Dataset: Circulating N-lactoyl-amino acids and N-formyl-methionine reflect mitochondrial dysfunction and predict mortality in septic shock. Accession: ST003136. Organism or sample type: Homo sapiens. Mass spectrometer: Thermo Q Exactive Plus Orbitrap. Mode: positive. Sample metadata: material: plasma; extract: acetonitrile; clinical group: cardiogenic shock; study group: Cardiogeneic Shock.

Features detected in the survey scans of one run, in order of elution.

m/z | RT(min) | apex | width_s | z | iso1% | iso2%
114.091 | 4.63 | 4.6e5 | 104 | - | - | -
801.847 | 4.63 | 1.2e5 | 12 | - | - | -
448.222 | 4.63 | 1.2e5 | 5 | - | - | -
356.141 | 4.63 | 8.7e4 | 12 | - | - | -
347.163 | 4.63 | 7.9e4 | 6 | - | - | -
112.051 | 4.63 | 5.3e4 | 35 | - | - | -
917.757 | 4.63 | 4.1e4 | 8 | - | - | -
327.008 | 4.63 | 4.0e4 | 22 | - | - | -
328.139 | 4.65 | 3.3e5 | 7 | 1 | 11 | -
128.953 | 4.65 | 1.9e5 | 7 | - | - | -
350.121 | 4.65 | 1.8e5 | 14 | - | - | -
916.921 | 4.65 | 1.4e5 | 5 | - | - | -
283.163 | 4.65 | 1.2e5 | 4 | - | - | -
334.159 | 4.65 | 1.1e5 | 7 | - | - | -
260.149 | 4.65 | 9.2e4 | 7 | - | - | -
562.321 | 4.65 | 9.1e4 | 5 | - | - | -
158.040 | 4.65 | 9.0e4 | 6 | - | - | -
222.183 | 4.65 | 8.7e4 | 5 | - | - | -
141.065 | 4.65 | 7.4e4 | 5 | - | - | -
314.147 | 4.65 | 4.8e4 | 35 | - | - | -
96.922 | 4.65 | 4.0e4 | 5 | - | - | -
366.094 | 4.65 | 3.4e4 | 11 | - | - | -
96.056 | 4.65 | 3.3e4 | 18 | - | - | -
82.053 | 4.65 | 3.2e4 | 24 | - | - | -
273.121 | 4.67 | 3.6e5 | 5 | - | - | -
857.801 | 4.67 | 3.4e5 | 13 | 1 | 29 | 34
261.181 | 4.67 | 3.0e5 | 5 | - | - | -
317.207 | 4.67 | 1.7e5 | 5 | - | - | -
80.948 | 4.67 | 1.5e5 | 11 | - | - | -
236.162 | 4.67 | 1.1e5 | 5 | - | - | -
88.039 | 4.67 | 2.9e4 | 13 | - | - | -
86.096 | 4.69 | 8.5e5 | 4 | - | - | -
189.069 | 4.69 | 2.5e5 | 7 | - | - | -
177.134 | 4.69 | 1.7e5 | 10 | - | - | -
281.198 | 4.69 | 1.7e5 | 8 | - | - | -
82.945 | 4.69 | 7.6e4 | 8 | - | - | -
201.131 | 4.69 | 4.2e4 | 8 | - | - | -
491.192 | 4.69 | 4.0e4 | 8 | - | - | -
220.021 | 4.71 | 2.9e5 | 12 | - | - | -
118.072 | 4.71 | 2.7e5 | 7 | - | - | -
118.094 | 4.71 | 2.6e5 | 7 | - | - | -
205.155 | 4.71 | 1.3e5 | 7 | - | - | -
960.899 | 4.71 | 9.2e4 | 5 | - | - | -
73.076 | 4.71 | 4.7e4 | 34 | - | - | -
134.117 | 4.73 | 6.2e5 | 4 | - | - | -
178.086 | 4.73 | 4.6e5 | 6 | - | - | -
104.094 | 4.73 | 2.2e5 | 11 | - | - | -
450.321 | 4.73 | 1.3e5 | 5 | - | - | -
242.003 | 4.73 | 1.2e5 | 11 | - | - | -
432.310 | 4.73 | 9.9e4 | 7 | - | - | -
88.870 | 4.73 | 9.2e4 | 12 | - | - | -
98.096 | 4.73 | 4.4e4 | 7 | - | - | -
815.817 | 4.75 | 8.0e5 | 11 | 1 | 21 | -
643.379 | 4.75 | 6.5e5 | 6 | 1 | 46 | -
88.076 | 4.75 | 5.0e5 | 17 | - | - | -
648.335 | 4.75 | 3.9e5 | 7 | 1 | 38 | -
244.079 | 4.75 | 2.3e5 | 15 | - | - | -
251.196 | 4.75 | 1.7e5 | 8 | - | - | -
293.056 | 4.75 | 1.7e5 | 7 | - | - | -
626.352 | 4.75 | 1.5e5 | 5 | 1 | 25 | -
807.426 | 4.75 | 1.3e5 | 5 | 1 | 41 | -
271.074 | 4.75 | 1.1e5 | 6 | - | - | -
670.317 | 4.75 | 1.0e5 | 6 | - | - | -
243.984 | 4.75 | 8.5e4 | 10 | - | - | -
408.099 | 4.75 | 7.3e4 | 8 | - | - | -
279.102 | 4.75 | 3.7e4 | 14 | - | - | -
122.081 | 4.77 | 6.5e5 | 7 | - | - | -
118.065 | 4.77 | 5.6e5 | 5 | 1 | 8 | -
228.010 | 4.77 | 3.6e5 | 10 | - | - | -
427.023 | 4.77 | 2.4e5 | 7 | - | - | -
126.066 | 4.77 | 1.4e5 | 8 | - | - | -
799.109 | 4.77 | 1.4e5 | 6 | - | - | -
836.908 | 4.77 | 1.2e5 | 5 | - | - | -
982.880 | 4.77 | 1.2e5 | 8 | - | - | -
380.095 | 4.77 | 9.7e4 | 6 | - | - | -
185.128 | 4.77 | 5.2e4 | 8 | - | - | -
242.019 | 4.77 | 4.6e4 | 7 | - | - | -
172.083 | 4.77 | 3.8e4 | 5 | - | - | -
260.053 | 4.77 | 3.6e4 | 12 | - | - | -
86.096 | 4.79 | 6.9e5 | 9 | - | - | -
226.045 | 4.79 | 6.9e5 | 8 | 1 | 13 | -
204.063 | 4.79 | 5.3e5 | 7 | - | - | -
183.078 | 4.79 | 4.0e5 | 7 | - | - | -
121.065 | 4.79 | 3.9e5 | 7 | - | - | -
433.031 | 4.79 | 3.0e5 | 8 | - | - | -
107.049 | 4.79 | 2.8e5 | 7 | - | - | -
980.914 | 4.79 | 2.1e5 | 9 | - | - | -
307.026 | 4.79 | 1.7e5 | 13 | - | - | -
103.054 | 4.79 | 1.7e5 | 8 | - | - | -
109.065 | 4.79 | 1.3e5 | 7 | - | - | -
258.108 | 4.79 | 1.2e5 | 6 | - | - | -
987.893 | 4.79 | 9.2e4 | 8 | - | - | -
164.070 | 4.79 | 8.5e4 | 8 | - | - | -
363.155 | 4.79 | 8.0e4 | 5 | - | - | -
201.160 | 4.79 | 7.3e4 | 7 | - | - | -
449.005 | 4.79 | 7.2e4 | 7 | - | - | -
348.069 | 4.79 | 7.1e4 | 7 | - | - | -
843.073 | 4.79 | 6.7e4 | 4 | - | - | -
220.037 | 4.79 | 6.6e4 | 6 | - | - | -
612.140 | 4.79 | 6.3e4 | 6 | - | - | -
87.055 | 4.79 | 5.5e4 | 39 | - | - | -
206.067 | 4.79 | 5.3e4 | 18 | - | - | -
306.030 | 4.79 | 4.7e4 | 12 | - | - | -
135.068 | 4.79 | 4.4e4 | 5 | - | - | -
94.065 | 4.79 | 4.4e4 | 17 | - | - | -
175.144 | 4.79 | 3.6e4 | 5 | - | - | -
299.153 | 4.81 | 4.5e5 | 8 | 1 | 12 | -
241.079 | 4.81 | 3.2e5 | 6 | - | - | -
90.091 | 4.81 | 2.0e5 | 18 | - | - | -
219.097 | 4.81 | 1.2e5 | 7 | - | - | -
246.095 | 4.81 | 1.1e5 | 6 | - | - | -
956.902 | 4.81 | 1.0e5 | 13 | 1 | 31 | -
349.073 | 4.81 | 9.3e4 | 7 | - | - | -
194.045 | 4.81 | 8.8e4 | 5 | - | - | -
77.038 | 4.81 | 8.2e4 | 7 | - | - | -
101.071 | 4.81 | 7.5e4 | 40 | - | - | -
148.039 | 4.81 | 6.6e4 | 7 | - | - | -
224.113 | 4.81 | 6.5e4 | 31 | - | - | -
127.086 | 4.81 | 5.6e4 | 9 | - | - | -
216.027 | 4.81 | 5.5e4 | 12 | - | - | -
223.108 | 4.81 | 4.9e4 | 6 | - | - | -
153.066 | 4.81 | 3.6e4 | 15 | - | - | -
101.035 | 4.81 | 3.4e4 | 16 | - | - | -
115.095 | 4.81 | 3.1e4 | 14 | - | - | -
372.066 | 4.83 | 5.9e5 | 5 | 1 | 14 | -
391.101 | 4.83 | 5.5e5 | 8 | 1 | 11 | -
118.065 | 4.83 | 5.1e5 | 5 | 1 | 9 | -
245.948 | 4.83 | 2.9e5 | 7 | - | - | -
408.073 | 4.83 | 1.9e5 | 6 | - | - | -
182.092 | 4.83 | 1.9e5 | 6 | - | - | -
407.075 | 4.83 | 1.7e5 | 9 | - | - | -
223.966 | 4.83 | 1.7e5 | 7 | - | - | -
390.105 | 4.83 | 1.6e5 | 8 | - | - | -
486.187 | 4.83 | 1.6e5 | 6 | - | - | -
159.113 | 4.83 | 1.4e5 | 12 | - | - | -
383.057 | 4.83 | 1.1e5 | 6 | - | - | -
197.053 | 4.83 | 1.0e5 | 7 | - | - | -
246.108 | 4.83 | 1.0e5 | 7 | - | - | -
269.161 | 4.83 | 9.2e4 | 5 | - | - | -
387.150 | 4.83 | 6.9e4 | 6 | - | - | -
261.922 | 4.83 | 6.8e4 | 4 | - | - | -
406.079 | 4.83 | 6.1e4 | 7 | - | - | -
147.113 | 4.83 | 5.9e4 | 14 | - | - | -
281.030 | 4.83 | 5.3e4 | 8 | - | - | -
194.102 | 4.83 | 5.3e4 | 13 | - | - | -
337.176 | 4.83 | 5.3e4 | 15 | - | - | -
165.991 | 4.83 | 4.6e4 | 9 | - | - | -
835.913 | 4.83 | 4.5e4 | 9 | - | - | -
276.180 | 4.83 | 4.1e4 | 5 | - | - | -
245.150 | 4.83 | 4.0e4 | 12 | - | - | -
122.081 | 4.85 | 8.5e5 | 8 | - | - | -
386.155 | 4.85 | 8.0e5 | 5 | 1 | 17 | -
328.102 | 4.85 | 7.6e5 | 6 | 1 | 17 | -
201.984 | 4.85 | 6.0e5 | 7 | - | - | -
136.043 | 4.85 | 3.3e5 | 7 | - | - | -
144.009 | 4.85 | 1.7e5 | 6 | - | - | -
110.060 | 4.85 | 1.5e5 | 7 | - | - | -
169.058 | 4.85 | 1.1e5 | 7 | - | - | -
115.087 | 4.85 | 5.5e4 | 15 | - | - | -
171.113 | 4.85 | 4.9e4 | 7 | - | - | -
203.980 | 4.85 | 4.1e4 | 7 | - | - | -
173.038 | 4.85 | 4.1e4 | 5 | - | - | -
233.172 | 4.85 | 3.7e4 | 6 | - | - | -
217.155 | 4.85 | 3.5e4 | 7 | - | - | -
243.134 | 4.85 | 3.3e4 | 5 | - | - | -
80.049 | 4.87 | 5.7e5 | 46 | - | - | -
196.023 | 4.87 | 4.9e5 | 15 | - | - | -
188.103 | 4.87 | 4.4e5 | 7 | - | - | -
74.024 | 4.87 | 3.1e5 | 6 | - | - | -
162.050 | 4.87 | 2.9e5 | 10 | - | - | -
497.081 | 4.87 | 2.0e5 | 5 | - | - | -
924.951 | 4.87 | 1.7e5 | 6 | 1 | 34 | -
319.063 | 4.87 | 1.7e5 | 6 | - | - | -
73.078 | 4.87 | 1.6e5 | 7 | - | - | -
155.081 | 4.87 | 1.4e5 | 7 | - | - | -
485.162 | 4.87 | 1.0e5 | 6 | - | - | -
120.011 | 4.87 | 7.2e4 | 7 | - | - | -
307.095 | 4.87 | 6.6e4 | 6 | - | - | -
279.084 | 4.87 | 5.8e4 | 8 | - | - | -
190.107 | 4.87 | 5.6e4 | 14 | - | - | -
761.587 | 4.87 | 5.5e4 | 9 | - | - | -
337.109 | 4.87 | 5.0e4 | 5 | - | - | -
810.598 | 4.87 | 4.8e4 | 11 | - | - | -
175.071 | 4.87 | 4.7e4 | 5 | - | - | -
934.920 | 4.87 | 4.4e4 | 7 | - | - | -
224.095 | 4.87 | 4.4e4 | 11 | - | - | -
198.021 | 4.87 | 4.2e4 | 11 | - | - | -
212.103 | 4.89 | 7.2e5 | 6 | 1 | 9 | -
924.858 | 4.89 | 3.8e5 | 8 | 1 | 25 | -
98.035 | 4.89 | 1.4e5 | 11 | - | - | -
228.098 | 4.89 | 1.4e5 | 6 | - | - | -
115.061 | 4.89 | 1.3e5 | 8 | - | - | -
218.150 | 4.89 | 1.1e5 | 7 | - | - | -
96.081 | 4.89 | 7.7e4 | 8 | - | - | -
99.436 | 4.89 | 7.5e4 | 7 | - | - | -
337.142 | 4.89 | 6.4e4 | 8 | - | - | -
453.117 | 4.89 | 6.2e4 | 5 | - | - | -
806.568 | 4.89 | 4.2e4 | 7 | - | - | -
243.101 | 4.91 | 7.9e5 | 6 | - | - | -
262.165 | 4.91 | 5.2e5 | 6 | 1 | 13 | -
398.033 | 4.91 | 5.2e5 | 6 | - | - | -
420.015 | 4.91 | 4.0e5 | 6 | - | - | -
523.048 | 4.91 | 3.6e5 | 5 | - | - | -
108.011 | 4.91 | 2.1e5 | 6 | - | - | -
273.018 | 4.91 | 1.8e5 | 6 | - | - | -
441.997 | 4.91 | 1.7e5 | 6 | - | - | -
170.081 | 4.91 | 1.6e5 | 5 | - | - | -
191.139 | 4.91 | 1.3e5 | 8 | - | - | -
118.068 | 4.91 | 1.2e5 | 6 | - | - | -
545.029 | 4.91 | 1.1e5 | 6 | - | - | -
759.572 | 4.91 | 1.0e5 | 7 | - | - | -
187.071 | 4.91 | 1.0e5 | 5 | - | - | -
127.021 | 4.91 | 1.0e5 | 5 | - | - | -
163.978 | 4.91 | 9.6e4 | 7 | - | - | -
567.011 | 4.91 | 8.4e4 | 5 | - | - | -
301.118 | 4.91 | 7.8e4 | 5 | - | - | -
477.213 | 4.91 | 7.2e4 | 11 | - | - | -
940.832 | 4.91 | 6.9e4 | 5 | - | - | -
110.071 | 4.91 | 6.3e4 | 32 | - | - | -
444.311 | 4.91 | 6.0e4 | 8 | - | - | -
422.010 | 4.91 | 5.6e4 | 5 | - | - | -
328.067 | 4.91 | 4.9e4 | 6 | - | - | -
327.046 | 4.91 | 4.5e4 | 7 | - | - | -
786.599 | 4.91 | 4.4e4 | 10 | - | - | -
332.110 | 4.91 | 4.2e4 | 5 | - | - | -
245.124 | 4.91 | 4.1e4 | 6 | - | - | -
381.105 | 4.93 | 5.1e5 | 6 | 1 | 17 | -
88.076 | 4.93 | 4.4e5 | 8 | - | - | -
85.028 | 4.93 | 4.0e5 | 5 | - | - | -
316.136 | 4.93 | 3.3e5 | 6 | - | - | -
145.133 | 4.93 | 3.3e5 | 6 | - | - | -
294.154 | 4.93 | 2.5e5 | 7 | - | - | -
397.079 | 4.93 | 2.1e5 | 6 | - | - | -
251.036 | 4.93 | 1.8e5 | 6 | - | - | -
120.102 | 4.93 | 1.6e5 | 7 | - | - | -
295.000 | 4.93 | 1.5e5 | 7 | - | - | -
475.064 | 4.93 | 1.4e5 | 6 | - | - | -
411.183 | 4.93 | 1.2e5 | 8 | - | - | -
99.066 | 4.93 | 1.2e5 | 11 | - | - | -
286.107 | 4.93 | 1.1e5 | 5 | - | - | -
218.092 | 4.93 | 1.0e5 | 6 | - | - | -
300.174 | 4.93 | 9.6e4 | 6 | - | - | -
902.876 | 4.93 | 9.5e4 | 6 | - | - | -
194.048 | 4.93 | 7.6e4 | 8 | - | - | -
219.134 | 4.93 | 7.5e4 | 5 | - | - | -
610.974 | 4.93 | 6.1e4 | 5 | - | - | -
143.048 | 4.93 | 5.4e4 | 5 | - | - | -
127.019 | 4.93 | 5.3e4 | 5 | - | - | -
72.078 | 4.93 | 3.5e4 | 7 | - | - | -
359.124 | 4.95 | 3.0e5 | 15 | - | - | -
145.049 | 4.95 | 3.0e5 | 5 | - | - | -
316.982 | 4.95 | 2.5e5 | 7 | - | - | -
167.048 | 4.95 | 1.6e5 | 5 | - | - | -
119.084 | 4.95 | 1.6e5 | 4 | - | - | -
350.049 | 4.95 | 1.4e5 | 8 | - | - | -
946.839 | 4.95 | 1.4e5 | 10 | - | - | -
463.979 | 4.95 | 1.4e5 | 6 | - | - | -
322.157 | 4.95 | 1.3e5 | 7 | - | - | -
363.048 | 4.95 | 1.1e5 | 5 | - | - | -
202.143 | 4.95 | 9.4e4 | 5 | - | - | -
171.981 | 4.95 | 8.3e4 | 8 | - | - | -
95.024 | 4.95 | 6.3e4 | 16 | - | - | -
497.045 | 4.95 | 5.2e4 | 6 | - | - | -
117.102 | 4.95 | 4.8e4 | 6 | - | - | -
132.065 | 4.95 | 4.3e4 | 5 | - | - | -
332.956 | 4.95 | 3.8e4 | 6 | - | - | -
205.121 | 4.97 | 7.1e5 | 7 | - | - | -
206.136 | 4.97 | 3.2e5 | 7 | - | - | -
188.176 | 4.97 | 2.9e5 | 35 | - | - | -
185.960 | 4.97 | 2.8e5 | 7 | - | - | -
104.992 | 4.97 | 2.3e5 | 11 | - | - | -
187.108 | 4.97 | 2.2e5 | 7 | - | - | -
208.140 | 4.97 | 1.9e5 | 7 | - | - | -
184.091 | 4.97 | 1.6e5 | 9 | - | - | -
180.102 | 4.97 | 1.6e5 | 8 | - | - | -
128.953 | 4.97 | 1.5e5 | 6 | - | - | -
231.035 | 4.97 | 9.2e4 | 8 | - | - | -
199.001 | 4.97 | 7.8e4 | 7 | - | - | -
432.270 | 4.99 | 2.6e5 | 4 | - | - | -
906.938 | 4.99 | 7.2e4 | 6 | - | - | -
147.121 | 4.99 | 6.4e4 | 6 | - | - | -
126.055 | 4.99 | 6.2e4 | 17 | - | - | -
914.906 | 5.01 | 6.7e5 | 5 | - | - | -
230.152 | 5.01 | 4.0e5 | 6 | - | - | -
102.091 | 5.01 | 3.1e5 | 32 | - | - | -
100.112 | 5.01 | 2.0e5 | 11 | - | - | -
252.115 | 5.01 | 1.1e5 | 5 | - | - | -
123.055 | 5.01 | 9.7e4 | 5 | - | - | -
221.076 | 5.01 | 7.3e4 | 18 | - | - | -
233.063 | 5.02 | 6.5e5 | 6 | 1 | 9 | -
299.153 | 5.02 | 5.3e5 | 9 | - | - | -
246.094 | 5.02 | 4.3e5 | 7 | - | - | -
197.090 | 5.02 | 4.3e5 | 5 | - | - | -
242.079 | 5.02 | 1.8e5 | 6 | - | - | -
95.060 | 5.02 | 1.5e5 | 6 | - | - | -
286.119 | 5.02 | 1.1e5 | 7 | - | - | -
289.071 | 5.02 | 9.7e4 | 6 | - | - | -
151.048 | 5.02 | 8.3e4 | 9 | - | - | -
126.091 | 5.02 | 7.2e4 | 18 | - | - | -
189.087 | 5.02 | 5.6e4 | 10 | - | - | -
175.108 | 5.04 | 8.4e5 | 13 | 1 | 8 | -
84.081 | 5.04 | 6.1e5 | 9 | - | - | -
195.074 | 5.04 | 5.7e5 | 5 | - | - | -
204.030 | 5.04 | 4.1e5 | 7 | - | - | -
408.073 | 5.04 | 2.5e5 | 7 | - | - | -
172.133 | 5.04 | 2.2e5 | 10 | - | - | -
430.161 | 5.04 | 1.9e5 | 9 | - | - | -
395.156 | 5.04 | 1.9e5 | 7 | - | - | -
501.198 | 5.04 | 1.0e5 | 10 | - | - | -
71.073 | 5.04 | 9.7e4 | 5 | - | - | -
386.124 | 5.04 | 9.5e4 | 11 | - | - | -
780.551 | 5.04 | 9.2e4 | 9 | - | - | -
307.065 | 5.04 | 9.1e4 | 6 | - | - | -
224.095 | 5.04 | 8.9e4 | 20 | - | - | -
433.236 | 5.04 | 7.8e4 | 7 | - | - | -
173.088 | 5.04 | 7.7e4 | 8 | - | - | -
330.098 | 5.04 | 7.0e4 | 8 | - | - | -
158.092 | 5.06 | 5.8e5 | 6 | - | - | -
199.069 | 5.06 | 1.9e5 | 7 | - | - | -
231.134 | 5.06 | 1.6e5 | 6 | - | - | -
169.058 | 5.06 | 1.6e5 | 7 | - | - | -
88.870 | 5.06 | 1.0e5 | 12 | - | - | -
359.135 | 5.06 | 8.8e4 | 8 | - | - | -
100.039 | 5.06 | 7.7e4 | 25 | - | - | -
218.092 | 5.06 | 7.5e4 | 12 | - | - | -
142.086 | 5.06 | 7.1e4 | 20 | - | - | -
113.071 | 5.06 | 6.1e4 | 30 | - | - | -
443.166 | 5.06 | 5.7e4 | 9 | - | - | -
804.550 | 5.06 | 4.3e4 | 6 | - | - | -
145.097 | 5.08 | 6.7e5 | 7 | - | - | -
979.907 | 5.08 | 5.1e5 | 8 | - | - | -
567.277 | 5.08 | 4.7e5 | 6 | - | - | -
219.047 | 5.08 | 3.2e5 | 7 | - | - | -
221.042 | 5.08 | 2.9e5 | 7 | - | - | -
98.060 | 5.08 | 2.5e5 | 12 | - | - | -
924.856 | 5.08 | 2.3e5 | 6 | - | - | -
339.038 | 5.08 | 1.9e5 | 13 | - | - | -
396.126 | 5.08 | 1.8e5 | 15 | - | - | -
981.917 | 5.08 | 1.4e5 | 6 | - | - | -
254.066 | 5.08 | 1.2e5 | 6 | - | - | -
187.079 | 5.08 | 1.0e5 | 12 | - | - | -
225.068 | 5.08 | 9.4e4 | 5 | - | - | -
220.030 | 5.08 | 8.8e4 | 19 | - | - | -
221.025 | 5.08 | 8.3e4 | 20 | - | - | -
98.035 | 5.08 | 6.5e4 | 10 | - | - | -
112.076 | 5.08 | 6.1e4 | 25 | - | - | -
391.101 | 5.10 | 8.3e5 | 16 | - | - | -
397.122 | 5.10 | 5.6e5 | 19 | 1 | 11 | -
158.067 | 5.10 | 5.4e5 | 9 | - | - | -
116.030 | 5.10 | 5.3e5 | 9 | - | - | -
221.063 | 5.10 | 4.6e5 | 15 | - | - | -
225.047 | 5.10 | 4.0e5 | 15 | - | - | -
116.061 | 5.10 | 3.8e5 | 8 | - | - | -
261.088 | 5.10 | 3.3e5 | 8 | - | - | -
128.071 | 5.10 | 2.9e5 | 20 | - | - | -
129.066 | 5.10 | 2.9e5 | 24 | - | - | -
157.097 | 5.10 | 2.6e5 | 10 | - | - | -
857.801 | 5.10 | 2.5e5 | 10 | - | - | -
91.054 | 5.10 | 2.3e5 | 15 | - | - | -
216.000 | 5.10 | 2.0e5 | 5 | - | - | -
227.083 | 5.10 | 1.8e5 | 9 | - | - | -
386.146 | 5.10 | 1.3e5 | 9 | - | - | -
782.568 | 5.10 | 1.1e5 | 19 | - | - | -
249.096 | 5.10 | 1.1e5 | 14 | - | - | -
403.142 | 5.10 | 1.1e5 | 16 | - | - | -
95.049 | 5.10 | 1.0e5 | 12 | - | - | -
288.087 | 5.10 | 1.0e5 | 8 | - | - | -
230.113 | 5.10 | 9.1e4 | 6 | - | - | -
71.062 | 5.10 | 7.1e4 | 8 | - | - | -
199.180 | 5.10 | 7.1e4 | 25 | - | - | -
761.586 | 5.10 | 5.2e4 | 18 | - | - | -
572.235 | 5.10 | 5.2e4 | 7 | - | - | -
371.120 | 5.12 | 7.1e5 | 8 | 1 | 22 | -
86.096 | 5.12 | 7.1e5 | 14 | - | - | -
240.095 | 5.12 | 5.0e5 | 5 | - | - | -
119.049 | 5.12 | 2.9e5 | 10 | - | - | -
82.945 | 5.12 | 2.2e5 | 12 | - | - | -
390.105 | 5.12 | 2.2e5 | 21 | - | - | -
197.053 | 5.12 | 1.7e5 | 8 | - | - | -
163.535 | 5.12 | 1.7e5 | 7 | - | - | -
201.087 | 5.12 | 1.6e5 | 6 | - | - | -
985.926 | 5.12 | 1.5e5 | 13 | - | - | -
115.049 | 5.12 | 1.3e5 | 9 | - | - | -
306.048 | 5.12 | 1.2e5 | 3 | - | - | -
519.101 | 5.12 | 1.1e5 | 10 | - | - | -
128.107 | 5.12 | 1.1e5 | 57 | - | - | -
236.095 | 5.12 | 1.0e5 | 5 | - | - | -
146.060 | 5.12 | 8.6e4 | 16 | - | - | -
915.758 | 5.12 | 6.2e4 | 5 | - | - | -
121.065 | 5.12 | 5.9e4 | 7 | - | - | -
89.035 | 5.12 | 5.3e4 | 8 | - | - | -
491.192 | 5.12 | 5.1e4 | 7 | - | - | -
101.035 | 5.12 | 4.9e4 | 20 | - | - | -
117.068 | 5.14 | 7.0e5 | 5 | - | - | -
80.948 | 5.14 | 5.9e5 | 12 | - | - | -
204.087 | 5.14 | 5.0e5 | 7 | - | - | -
188.071 | 5.14 | 3.2e5 | 14 | - | - | -
133.032 | 5.14 | 2.3e5 | 9 | - | - | -
152.071 | 5.14 | 1.9e5 | 13 | - | - | -
186.076 | 5.14 | 1.8e5 | 6 | - | - | -
